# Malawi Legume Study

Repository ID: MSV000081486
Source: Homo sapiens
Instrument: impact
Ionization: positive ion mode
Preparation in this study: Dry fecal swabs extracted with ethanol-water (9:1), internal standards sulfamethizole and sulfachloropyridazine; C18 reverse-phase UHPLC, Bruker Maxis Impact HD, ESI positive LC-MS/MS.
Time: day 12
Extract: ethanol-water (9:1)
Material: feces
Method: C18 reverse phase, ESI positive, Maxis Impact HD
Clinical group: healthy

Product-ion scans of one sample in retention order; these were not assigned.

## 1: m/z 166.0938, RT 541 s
{"peak_mz": [81.043,84.046,85.038,107.061,108.063,109.046,123.089,124.087,125.084,125.116,148.087,149.075,151.009,166.098],
 "y": [1.6,6.7,2.8,1.6,2.3,1.3,2.9,55.1,3.4,1.9,6.3,2.3,1.3,100.0]}

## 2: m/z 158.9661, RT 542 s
{"peak_mz": [87.980,90.975],
 "y": [6.2,100.0]}

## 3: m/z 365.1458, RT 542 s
{"peak_mz": [90.978,135.085,151.098,158.966,181.086,184.889,195.100,226.950,227.955,235.073,265.911,276.267,316.968,363.281],
 "y": [40.7,30.5,18.0,37.1,18.0,37.7,24.5,100.0,22.8,19.8,19.2,19.2,18.0,19.8]}

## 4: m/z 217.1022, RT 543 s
{"peak_mz": [80.927,80.948,90.979,123.119,147.954,175.095,217.104],
 "y": [3.8,13.3,7.1,6.2,3.5,4.6,100.0]}

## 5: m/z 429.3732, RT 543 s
{"peak_mz": [90.975,111.087,158.966,163.112,165.091,200.120,203.059,226.950,260.008,317.242,413.339,427.225,427.302,429.369],
 "y": [56.5,18.8,13.9,13.0,22.5,10.2,16.4,69.8,10.2,13.3,11.7,29.3,90.7,100.0]}

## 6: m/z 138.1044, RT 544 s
{"peak_mz": [77.954,79.022,83.058,121.036,121.075,138.102],
 "y": [12.1,6.5,7.4,12.4,8.1,100.0]}

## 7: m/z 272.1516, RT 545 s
{"peak_mz": [132.079,148.087,165.117,169.053,185.890,195.070,214.060,230.140,231.124,231.144,257.150,270.226,270.277,272.148],
 "y": [6.4,10.0,8.2,7.3,6.7,7.3,6.7,100.0,12.8,17.3,10.6,7.3,59.3,74.5]}

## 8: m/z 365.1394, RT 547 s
{"peak_mz": [87.046,90.976,158.965,167.034,184.884,207.969,226.955,295.900,332.733,349.298,363.146,363.177,363.211,365.137],
 "y": [2.8,7.6,9.9,2.6,6.5,2.4,11.3,3.2,2.7,3.3,3.0,5.0,4.7,100.0]}

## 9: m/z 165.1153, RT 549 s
{"peak_mz": [83.061,84.045,85.038,107.056,123.057,123.089,124.087,125.085,140.976,148.090,149.064,149.088,163.105,165.112],
 "y": [2.2,5.7,5.2,2.9,3.4,3.3,100.0,3.1,5.1,12.9,3.4,4.7,3.1,37.3]}

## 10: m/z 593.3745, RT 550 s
{"peak_mz": [147.004,185.128,204.157,245.147,264.269,282.291,310.311,325.211,328.324,525.394,526.393,590.401,590.552,593.380],
 "y": [13.7,15.8,12.5,33.1,11.0,11.3,27.8,55.8,11.3,100.0,43.6,25.7,12.8,35.2]}

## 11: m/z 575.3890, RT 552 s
{"peak_mz": [87.039,90.977,293.196,297.138,313.291,420.956,486.862,507.403,508.403,509.389,527.356,573.370,573.441,573.498],
 "y": [6.2,13.5,4.8,5.1,5.3,5.4,5.3,100.0,17.0,7.8,5.0,11.9,7.0,9.4]}

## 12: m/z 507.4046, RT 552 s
{"peak_mz": [228.232,236.239,252.272,253.287,254.244,257.121,264.268,265.272,293.183,440.143,492.475,493.475,505.345,507.403],
 "y": [10.3,48.7,12.5,12.0,12.2,9.8,100.0,19.1,10.0,10.3,58.7,22.7,24.0,53.6]}

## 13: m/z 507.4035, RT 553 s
{"peak_mz": [90.981,226.949,236.240,264.270,457.280,474.466,492.480,493.479,504.289,505.103,505.252,505.279,505.331,507.403],
 "y": [6.5,7.3,10.4,47.4,6.4,16.8,52.4,6.4,6.9,5.8,8.9,8.0,14.9,100.0]}

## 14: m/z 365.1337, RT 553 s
{"peak_mz": [90.982,158.965,162.999,180.072,184.887,221.109,226.951,237.108,238.117,252.872,305.246,332.235,363.240,365.136],
 "y": [5.9,14.3,2.8,2.8,6.1,3.1,14.9,3.2,2.7,3.5,3.0,4.3,3.9,100.0]}

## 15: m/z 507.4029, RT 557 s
{"peak_mz": [173.144,181.052,213.977,216.236,254.244,270.945,285.246,295.901,313.103,353.163,399.070,504.291,505.325,507.400],
 "y": [6.3,5.3,5.1,5.3,6.5,5.1,6.9,6.7,7.3,5.1,5.1,11.4,14.7,100.0]}

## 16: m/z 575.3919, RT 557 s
{"peak_mz": [90.976,141.134,249.883,271.913,507.402,507.448,508.404,509.409,572.451,573.277,573.362,573.413,573.456,575.394],
 "y": [12.6,4.0,6.9,3.5,100.0,5.5,24.5,3.4,5.0,3.8,7.8,3.8,5.8,6.6]}

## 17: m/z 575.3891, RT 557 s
{"peak_mz": [90.977,155.962,184.891,255.120,268.122,317.207,324.290,412.213,419.898,507.400,508.399,573.287,573.370,575.396],
 "y": [18.8,6.3,7.2,5.3,5.5,8.2,5.9,5.7,6.5,100.0,45.2,7.0,17.7,20.3]}

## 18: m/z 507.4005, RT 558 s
{"peak_mz": [80.948,123.082,139.048,168.041,184.887,235.058,242.844,271.273,284.294,382.441,504.300,505.342,505.502,507.405],
 "y": [9.7,10.3,8.9,8.6,9.4,9.4,9.4,9.4,8.9,9.7,14.2,38.9,13.6,100.0]}

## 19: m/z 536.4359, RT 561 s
{"peak_mz": [119.087,159.111,177.166,183.110,197.135,199.150,221.135,239.181,253.190,282.280,311.295,444.379,445.382,536.441],
 "y": [30.4,20.5,28.6,19.0,19.0,19.9,19.6,25.3,24.1,48.8,40.4,100.0,34.6,95.8]}

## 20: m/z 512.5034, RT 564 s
{"peak_mz": [99.078,226.955,228.233,229.240,266.282,283.185,284.295,285.298,494.437,494.496,495.496,496.501,510.406,512.509],
 "y": [15.7,13.6,31.4,14.2,17.2,17.2,29.0,15.4,11.8,98.5,55.9,12.7,18.4,100.0]}

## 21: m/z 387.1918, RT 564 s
{"peak_mz": [120.983,138.067,184.887,185.977,191.019,218.918,231.048,249.935,317.002,341.196,368.335,378.420,385.175,385.263],
 "y": [47.7,41.8,82.1,41.8,73.1,43.3,44.8,74.6,41.8,56.7,44.8,44.8,56.7,100.0]}

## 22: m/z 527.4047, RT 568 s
{"peak_mz": [193.077,235.132,243.240,245.148,246.159,250.254,327.176,327.228,328.233,368.952,434.263,525.266,525.418,527.404],
 "y": [9.6,8.5,7.1,42.7,8.7,19.9,8.7,75.7,22.0,7.1,6.6,7.1,7.1,100.0]}

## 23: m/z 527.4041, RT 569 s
{"peak_mz": [82.944,146.915,184.989,245.145,327.114,327.228,328.230,346.972,368.959,436.929,525.296,525.443,525.852,527.408],
 "y": [4.3,5.1,4.4,32.4,4.9,31.4,15.5,4.8,4.3,5.5,9.4,8.0,7.3,100.0]}

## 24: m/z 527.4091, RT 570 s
{"peak_mz": [99.117,169.183,195.979,245.152,263.958,327.224,359.970,430.396,524.332,524.823,525.261,525.451,525.860,527.405],
 "y": [8.0,8.0,12.0,16.0,7.5,58.0,7.3,9.7,11.2,12.0,25.8,8.0,13.5,100.0]}

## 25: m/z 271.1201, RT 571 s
{"peak_mz": [97.107,106.084,123.046,124.084,135.004,151.056,190.105,200.056,213.116,230.140,231.125,242.170,250.050,271.121],
 "y": [11.1,9.2,9.7,14.3,28.1,12.9,12.9,12.4,16.1,100.0,19.4,10.1,11.1,50.2]}

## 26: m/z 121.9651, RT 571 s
{"peak_mz": [95.058,98.948,106.064,119.838,121.963],
 "y": [15.3,14.4,23.7,25.4,100.0]}

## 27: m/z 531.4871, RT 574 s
{"peak_mz": [90.976,132.968,158.967,207.087,226.951,228.087,263.964,389.839,436.918,528.234,529.323,529.358,529.405,531.487],
 "y": [3.6,2.8,12.2,2.7,21.9,2.8,2.7,3.3,2.7,2.9,3.2,4.3,3.9,100.0]}

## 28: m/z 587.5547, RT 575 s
{"peak_mz": [139.037,216.922,218.929,283.990,295.918,352.897,415.059,494.900,525.414,584.389,584.896,585.385,585.522,587.550],
 "y": [4.2,6.0,5.5,4.5,4.3,4.3,5.1,7.0,4.4,5.6,6.0,4.3,6.4,100.0]}

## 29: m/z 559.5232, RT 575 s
{"peak_mz": [87.044,87.058,87.977,158.963,170.038,197.075,226.959,265.107,291.136,295.894,515.316,557.367,557.451,559.521],
 "y": [9.2,8.4,8.3,5.3,7.3,5.3,6.8,7.9,5.3,5.9,15.1,8.1,7.3,100.0]}

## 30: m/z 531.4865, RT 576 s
{"peak_mz": [90.978,147.009,158.963,184.892,195.973,226.950,241.104,304.235,346.229,362.930,466.141,529.298,529.549,531.486],
 "y": [5.3,2.1,7.5,2.4,2.1,15.6,1.8,2.0,1.8,2.0,1.9,2.0,1.9,100.0]}

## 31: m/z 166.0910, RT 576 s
{"peak_mz": [82.060,83.060,84.044,85.039,97.061,107.062,120.068,121.086,123.088,124.087,125.080,148.071,148.091,149.093],
 "y": [2.6,4.6,13.5,1.7,1.7,5.4,2.0,1.9,2.2,100.0,8.0,1.9,1.8,2.0]}

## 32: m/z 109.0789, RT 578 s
{"peak_mz": [82.063,109.076],
 "y": [4.0,100.0]}

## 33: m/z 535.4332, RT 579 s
{"peak_mz": [123.116,168.096,251.132,275.129,282.279,369.200,401.181,447.280,532.429,532.493,532.650,533.268,533.491,535.434],
 "y": [5.3,3.8,3.2,3.2,15.9,3.5,3.8,3.9,5.8,10.7,3.8,3.5,7.3,100.0]}

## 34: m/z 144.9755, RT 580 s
{"peak_mz": [85.039,121.966,122.970,123.966,131.963,132.962,133.958,134.931],
 "y": [2.6,100.0,2.1,4.3,10.3,1.0,1.1,1.3]}

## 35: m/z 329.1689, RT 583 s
{"peak_mz": [174.077,181.008,182.081,183.063,184.884,193.045,196.071,204.180,207.123,270.139,280.945,289.178,327.178,327.381],
 "y": [40.2,41.6,31.2,32.5,32.5,36.4,36.4,42.9,100.0,35.1,32.5,31.2,37.7,39.0]}

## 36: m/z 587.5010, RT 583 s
{"peak_mz": [81.032,101.073,123.081,294.952,309.277,331.263,332.261,337.093,584.476,584.559,585.260,585.291,585.513,587.503],
 "y": [1.4,1.7,1.9,1.7,1.7,5.2,2.4,1.6,7.2,2.7,1.5,1.5,2.0,100.0]}

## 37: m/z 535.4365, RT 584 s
{"peak_mz": [236.237,252.268,264.269,265.272,282.280,283.285,460.294,490.491,502.500,503.492,520.507,521.516,532.484,535.432],
 "y": [4.2,9.4,100.0,14.9,18.2,2.2,2.0,3.0,4.5,2.2,52.5,11.1,2.6,35.3]}

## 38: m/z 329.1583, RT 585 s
{"peak_mz": [90.975,91.979,123.118,124.091,149.012,169.037,190.969,207.126,225.111,254.149,283.164,313.162,327.137,329.155],
 "y": [10.5,4.7,7.2,10.0,4.8,5.0,4.7,20.7,5.8,5.0,7.3,5.2,11.5,100.0]}

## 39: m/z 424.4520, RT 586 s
{"peak_mz": [90.976,100.112,151.136,155.034,169.045,170.032,223.120,226.950,293.115,324.170,330.890,350.185,353.203,424.454],
 "y": [16.1,7.2,7.4,7.4,8.4,7.2,7.7,7.9,7.2,11.3,6.9,7.2,8.7,100.0]}

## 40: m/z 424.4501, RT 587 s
{"peak_mz": [107.972,120.991,123.043,195.969,217.129,234.012,255.074,279.159,288.947,323.138,340.010,355.025,405.322,424.452],
 "y": [5.0,4.3,10.4,3.8,4.1,4.3,4.2,5.9,4.9,3.6,4.2,5.1,6.6,100.0]}

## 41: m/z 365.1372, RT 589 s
{"peak_mz": [90.976,101.069,134.054,148.010,158.965,176.976,179.068,195.979,197.081,203.101,226.950,321.124,363.250,365.134],
 "y": [4.6,2.5,3.6,2.8,15.8,3.6,7.2,2.7,2.5,2.9,14.0,4.0,3.5,100.0]}

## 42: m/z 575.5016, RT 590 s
{"peak_mz": [101.074,101.095,158.989,264.269,301.009,337.113,423.187,543.303,572.398,573.298,573.361,573.416,573.495,575.500],
 "y": [7.3,6.6,8.1,8.8,8.1,8.6,9.2,8.1,7.7,18.9,33.4,14.9,17.6,100.0]}

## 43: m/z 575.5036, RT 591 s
{"peak_mz": [99.082,101.073,147.017,170.033,226.957,263.949,279.150,337.098,572.468,573.367,573.436,573.489,573.538,575.500],
 "y": [5.9,13.4,11.0,12.3,8.8,6.1,6.8,8.5,9.9,34.0,14.0,8.1,7.9,100.0]}

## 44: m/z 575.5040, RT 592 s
{"peak_mz": [170.032,271.117,290.978,304.835,333.269,336.903,374.986,532.896,559.283,572.436,573.278,573.355,573.437,575.502],
 "y": [9.8,7.0,6.3,6.7,5.8,7.5,6.1,6.0,6.1,6.0,11.7,40.5,17.0,100.0]}

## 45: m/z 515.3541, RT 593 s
{"peak_mz": [90.976,128.955,148.015,163.002,164.087,353.102,371.162,386.006,394.255,398.904,417.242,513.257,513.488,515.354],
 "y": [9.3,6.5,7.0,12.8,7.7,6.7,6.5,11.4,6.5,6.7,6.5,6.7,8.8,100.0]}

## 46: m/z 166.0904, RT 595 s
{"peak_mz": [82.025,83.062,107.061,120.083,123.093,124.087,125.070,126.072,126.087,137.109,147.959,148.065,148.092,149.073],
 "y": [1.9,3.0,2.7,2.0,3.5,100.0,6.8,1.5,2.3,1.7,2.1,1.5,8.0,5.3]}

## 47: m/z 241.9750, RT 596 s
{"peak_mz": [83.087,90.979,99.118,107.968,147.076,147.907,152.965,174.058,184.103,199.114,203.124,217.146],
 "y": [38.6,52.3,68.2,43.2,47.7,72.7,100.0,59.1,59.1,47.7,56.8,52.3]}

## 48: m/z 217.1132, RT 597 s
{"peak_mz": [80.948,90.976,135.063,148.012,148.089,149.096,156.985,160.801,163.101,173.058,173.986],
 "y": [34.5,100.0,25.6,13.7,14.9,10.1,13.7,19.0,14.9,14.3,25.6]}

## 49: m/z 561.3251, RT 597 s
{"peak_mz": [90.976,158.965,175.021,226.953,264.269,282.292,298.954,323.146,381.385,457.282,515.309,559.385,559.517,561.328],
 "y": [8.1,13.3,4.9,8.1,4.4,6.6,4.6,4.4,6.8,6.9,6.4,70.8,100.0,80.2]}

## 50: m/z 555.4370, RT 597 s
{"peak_mz": [87.047,175.133,216.921,217.132,263.843,273.176,301.231,327.228,530.819,552.619,553.281,553.341,553.855,555.440],
 "y": [31.9,9.2,12.3,10.1,10.1,14.3,12.3,46.8,10.9,14.8,10.6,47.1,40.1,100.0]}

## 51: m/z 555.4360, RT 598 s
{"peak_mz": [101.073,148.006,215.098,218.029,273.176,295.896,327.190,327.224,328.228,553.295,553.347,553.392,553.851,555.437],
 "y": [7.0,6.4,6.4,6.2,11.2,6.2,6.6,33.2,9.1,11.1,38.1,10.6,19.1,100.0]}

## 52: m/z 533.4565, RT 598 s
{"peak_mz": [86.095,104.010,148.012,157.074,191.014,214.101,226.950,530.389,531.256,531.323,531.385,531.481,531.526,533.453],
 "y": [11.1,12.1,13.4,12.4,15.6,12.1,59.6,16.9,11.5,28.0,25.2,11.8,11.8,100.0]}

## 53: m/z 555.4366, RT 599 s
{"peak_mz": [87.041,203.124,218.919,273.181,274.184,309.169,327.227,328.234,510.418,552.585,553.246,553.342,553.854,555.434],
 "y": [3.1,3.4,2.9,13.6,7.0,2.5,32.3,7.3,3.2,2.5,2.9,15.6,3.8,100.0]}

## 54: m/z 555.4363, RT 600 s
{"peak_mz": [99.070,216.923,220.216,273.179,273.217,274.184,327.225,328.235,552.379,553.256,553.347,553.800,553.845,555.436],
 "y": [1.5,2.2,1.5,22.2,1.7,3.2,28.0,3.8,1.7,3.2,6.3,1.5,4.2,100.0]}

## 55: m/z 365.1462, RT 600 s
{"peak_mz": [90.977,109.107,137.065,158.966,159.962,221.117,226.948,243.098,252.880,255.170,295.119,361.139,363.145,363.174],
 "y": [85.3,29.3,28.4,76.7,51.7,39.6,100.0,55.1,25.0,29.3,31.9,29.3,49.1,37.9]}

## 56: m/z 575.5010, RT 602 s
{"peak_mz": [101.071,147.015,155.971,190.017,226.951,283.120,328.231,336.931,338.151,368.140,516.387,573.282,573.357,575.496],
 "y": [15.2,20.9,10.1,11.2,12.5,13.5,10.5,10.5,10.8,10.8,13.9,11.2,41.9,100.0]}

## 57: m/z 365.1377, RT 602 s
{"peak_mz": [87.978,90.976,134.961,158.965,162.997,170.033,196.033,196.066,200.003,210.084,226.956,266.109,311.174,365.135],
 "y": [2.2,14.2,3.9,13.7,2.3,2.6,3.0,3.0,2.4,2.9,5.9,2.4,3.8,100.0]}

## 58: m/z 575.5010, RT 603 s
{"peak_mz": [137.100,158.965,168.038,201.067,215.164,233.078,337.993,414.221,429.289,504.387,537.421,573.241,573.361,575.499],
 "y": [9.3,10.3,9.7,14.7,9.3,9.0,9.7,10.0,9.7,11.3,10.0,15.0,71.0,100.0]}

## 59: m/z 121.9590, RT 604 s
{"peak_mz": [82.062,107.058],
 "y": [93.3,100.0]}

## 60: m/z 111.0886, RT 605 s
{"peak_mz": [97.010,100.017,111.092],
 "y": [15.2,9.3,100.0]}

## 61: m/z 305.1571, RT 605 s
{"peak_mz": [87.976,104.011,105.004,148.015,169.029,169.085,170.005,170.033,190.020,191.020,191.055,258.018,303.136,305.157],
 "y": [9.1,14.3,9.1,9.4,16.1,7.8,6.8,10.9,14.1,10.4,7.0,14.3,16.9,100.0]}

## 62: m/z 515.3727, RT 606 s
{"peak_mz": [155.968,159.065,190.160,212.014,251.122,263.951,271.168,299.248,401.056,403.105,427.355,469.317,511.388,513.268],
 "y": [51.0,70.6,82.3,76.5,72.6,100.0,62.7,51.0,62.7,52.9,51.0,70.6,51.0,56.8]}

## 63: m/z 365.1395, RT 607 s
{"peak_mz": [90.976,91.979,123.081,158.963,177.091,179.069,181.094,226.951,253.927,277.080,296.145,363.146,363.210,365.136],
 "y": [8.8,2.1,2.0,5.6,2.1,2.0,2.2,14.7,2.2,2.1,2.6,1.9,3.4,100.0]}

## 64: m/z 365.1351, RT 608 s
{"peak_mz": [121.063,158.963,162.999,179.112,226.955,246.808,254.091,284.311,296.067,308.081,321.127,363.162,363.211,365.137],
 "y": [2.2,6.1,3.0,2.8,10.6,2.8,2.4,2.3,3.4,3.0,2.3,2.7,6.1,100.0]}

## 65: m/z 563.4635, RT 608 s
{"peak_mz": [80.950,90.975,193.086,226.949,361.903,363.250,363.935,450.371,515.327,560.380,560.515,561.325,561.524,563.469],
 "y": [6.5,9.3,8.3,9.5,7.4,6.7,7.0,6.5,11.1,23.6,17.1,100.0,11.9,74.6]}

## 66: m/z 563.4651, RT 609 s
{"peak_mz": [193.166,226.959,282.278,310.306,430.922,560.393,560.516,561.229,561.270,561.324,561.388,561.518,561.563,563.465],
 "y": [8.8,12.7,12.7,7.8,6.7,7.5,29.3,10.2,13.3,100.0,13.7,10.2,8.9,84.2]}

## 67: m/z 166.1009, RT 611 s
{"peak_mz": [84.046,84.060,107.059,115.036,115.898,124.087,125.074,125.106,137.084,137.110,148.087,149.075,150.063,166.099],
 "y": [1.7,1.4,5.5,1.7,2.1,72.9,4.8,2.1,2.2,1.5,7.4,2.1,1.5,100.0]}

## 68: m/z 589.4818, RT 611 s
{"peak_mz": [101.070,139.066,158.963,216.926,233.078,253.929,262.102,263.961,368.950,372.198,586.487,587.462,587.549,589.474],
 "y": [3.9,3.4,4.3,4.1,5.2,3.2,3.3,3.9,9.5,4.2,21.1,6.9,100.0,30.5]}

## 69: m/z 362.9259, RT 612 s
{"peak_mz": [90.976,158.964,159.075,164.085,169.102,191.017,226.910,226.952,280.147,295.006,305.140,336.168,361.141,361.271],
 "y": [71.8,100.0,9.9,9.5,11.0,13.2,16.1,92.3,11.4,10.6,10.3,12.8,48.3,23.4]}

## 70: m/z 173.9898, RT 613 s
{"peak_mz": [107.962,118.063,132.079,136.102,159.082,160.087,161.093,173.988],
 "y": [97.1,54.3,65.7,100.0,57.1,57.1,74.3,80.0]}

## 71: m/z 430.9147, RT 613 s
{"peak_mz": [90.977,158.963,226.951,229.006,292.152,295.125,295.900,318.050,362.920,365.165,428.263,428.311,429.221,429.290],
 "y": [53.7,63.2,100.0,6.7,8.4,7.9,9.6,7.3,6.5,8.1,9.0,39.0,12.1,79.5]}

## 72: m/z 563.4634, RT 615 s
{"peak_mz": [90.978,295.903,310.303,329.159,400.233,515.317,543.541,560.381,560.441,560.519,561.322,561.380,561.519,563.462],
 "y": [10.4,8.6,9.7,7.3,7.5,9.3,6.5,35.3,7.7,34.4,100.0,21.3,14.3,85.0]}

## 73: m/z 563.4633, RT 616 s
{"peak_mz": [138.046,203.088,275.855,283.284,297.343,298.167,337.058,560.339,560.397,560.521,561.323,561.524,561.576,563.465],
 "y": [3.2,3.0,2.7,2.9,3.9,3.3,3.5,3.3,8.5,23.9,78.8,6.9,2.9,100.0]}

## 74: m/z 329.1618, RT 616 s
{"peak_mz": [90.976,123.047,139.073,158.963,166.099,168.057,191.130,197.100,207.119,214.108,231.125,235.131,284.161,329.158],
 "y": [15.1,7.4,6.0,7.4,6.4,6.4,5.2,5.6,7.8,5.8,6.0,5.4,5.6,100.0]}

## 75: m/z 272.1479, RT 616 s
{"peak_mz": [90.978,124.088,148.078,149.074,149.109,160.149,179.825,228.040,230.143,231.127,231.141,240.191,270.279,272.149],
 "y": [6.7,8.7,7.0,8.1,10.2,11.3,12.2,7.8,77.6,17.4,22.4,7.0,34.0,100.0]}

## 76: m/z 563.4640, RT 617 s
{"peak_mz": [119.086,139.112,167.118,177.089,258.255,267.258,331.158,391.281,560.388,560.519,561.255,561.325,561.529,563.466],
 "y": [3.2,2.6,3.5,2.7,3.6,2.8,3.1,3.6,9.6,21.0,3.9,60.8,5.9,100.0]}

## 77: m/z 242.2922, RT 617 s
{"peak_mz": [90.980,152.966,159.074,160.086,174.098,175.117,195.972,225.114],
 "y": [100.0,25.4,31.7,41.3,38.1,28.6,87.3,25.4]}

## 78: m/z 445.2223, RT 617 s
{"peak_mz": [80.951,122.986,147.004,234.029,237.142,277.133,314.045,331.198,345.180,377.019,442.447,443.067,443.223,443.326],
 "y": [11.1,12.3,13.0,14.1,10.0,9.7,10.4,10.8,12.3,9.7,12.3,10.0,39.4,100.0]}

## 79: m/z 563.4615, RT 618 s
{"peak_mz": [101.074,226.953,294.928,343.322,414.921,457.279,497.155,515.317,560.386,560.524,561.324,561.407,561.532,563.466],
 "y": [5.3,13.4,6.2,6.2,6.9,6.6,6.1,7.7,23.0,65.9,100.0,23.2,26.2,55.7]}

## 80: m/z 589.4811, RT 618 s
{"peak_mz": [101.070,123.087,165.966,203.101,217.960,226.953,368.947,369.199,389.902,499.979,586.495,587.302,587.549,589.484],
 "y": [8.1,6.4,6.4,6.4,6.2,9.8,7.1,7.7,8.5,12.2,9.1,8.3,100.0,31.1]}

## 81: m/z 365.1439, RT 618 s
{"peak_mz": [80.948,90.977,123.041,158.965,181.086,183.065,195.066,197.191,226.951,293.147,303.195,309.139,363.200,363.260],
 "y": [22.2,100.0,43.7,73.0,35.7,33.3,23.8,26.2,51.6,23.0,28.6,23.0,73.8,25.4]}

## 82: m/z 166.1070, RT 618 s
{"peak_mz": [80.950,82.028,84.043,107.061,108.054,124.064,124.086,125.085,126.095,148.090,149.080,150.076,151.011,151.113],
 "y": [2.5,2.5,5.7,2.7,2.2,8.2,100.0,9.5,2.3,5.8,5.1,2.7,4.3,2.7]}

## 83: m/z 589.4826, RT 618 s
{"peak_mz": [293.710,303.950,321.924,386.964,396.851,426.915,428.992,494.896,499.971,519.246,554.377,583.076,587.505,587.551],
 "y": [5.5,6.5,9.7,6.5,5.3,5.1,5.3,6.7,6.3,5.1,5.3,9.0,53.9,100.0]}

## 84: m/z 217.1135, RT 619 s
{"peak_mz": [80.947,90.978,173.985,174.100,175.099,186.101,215.117],
 "y": [100.0,46.8,21.5,43.0,73.4,20.2,20.2]}

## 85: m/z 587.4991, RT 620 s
{"peak_mz": [135.003,196.110,213.989,263.964,273.108,303.950,343.226,368.951,369.019,386.955,451.170,494.911,495.902,587.501],
 "y": [13.4,14.8,13.9,14.8,12.5,13.0,14.3,14.8,25.0,13.9,19.9,19.9,13.0,100.0]}

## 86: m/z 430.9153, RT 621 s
{"peak_mz": [90.978,123.042,158.963,161.022,198.956,216.926,226.952,294.936,297.997,365.209,428.305,428.354,429.243,429.295],
 "y": [22.4,9.9,19.1,5.6,6.2,5.8,100.0,7.8,5.8,7.8,25.5,9.7,7.4,31.9]}

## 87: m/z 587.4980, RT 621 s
{"peak_mz": [85.103,90.977,100.085,123.040,195.974,235.962,263.957,311.186,320.212,458.082,583.376,585.218,585.922,587.502],
 "y": [7.2,7.0,9.2,7.4,10.9,7.4,8.1,7.4,6.8,7.4,9.8,6.6,10.7,100.0]}

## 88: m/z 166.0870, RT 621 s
{"peak_mz": [83.062,84.044,95.954,124.046,124.087,125.050,125.078,126.066,127.089,148.039,148.087],
 "y": [2.7,2.0,3.4,2.4,100.0,2.5,18.0,2.3,1.7,1.7,8.4]}

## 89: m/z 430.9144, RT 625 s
{"peak_mz": [90.978,93.067,158.967,226.896,226.924,226.951,300.137,361.953,363.200,365.145,373.230,428.309,429.279,429.333],
 "y": [34.2,6.3,40.3,8.6,7.2,100.0,9.0,5.9,5.9,16.2,6.8,22.3,33.3,16.4]}

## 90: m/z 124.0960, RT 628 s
{"peak_mz": [83.060],
 "y": [100.0]}

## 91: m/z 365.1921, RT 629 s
{"peak_mz": [90.976,101.063,139.110,155.066,158.934,158.964,159.970,180.960,226.951,231.032,298.967,320.868,363.181,365.195],
 "y": [72.2,14.4,15.0,17.0,19.6,93.3,16.0,14.4,100.0,17.5,14.4,17.0,18.6,34.0]}

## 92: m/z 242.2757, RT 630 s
{"peak_mz": [85.102,99.116,107.965,133.075,161.966,175.033,175.954,177.130,179.978,185.081,195.966,197.962,203.124,227.144],
 "y": [100.0,30.8,87.7,41.6,30.8,35.4,30.8,38.5,30.8,47.7,44.6,44.6,44.6,38.5]}
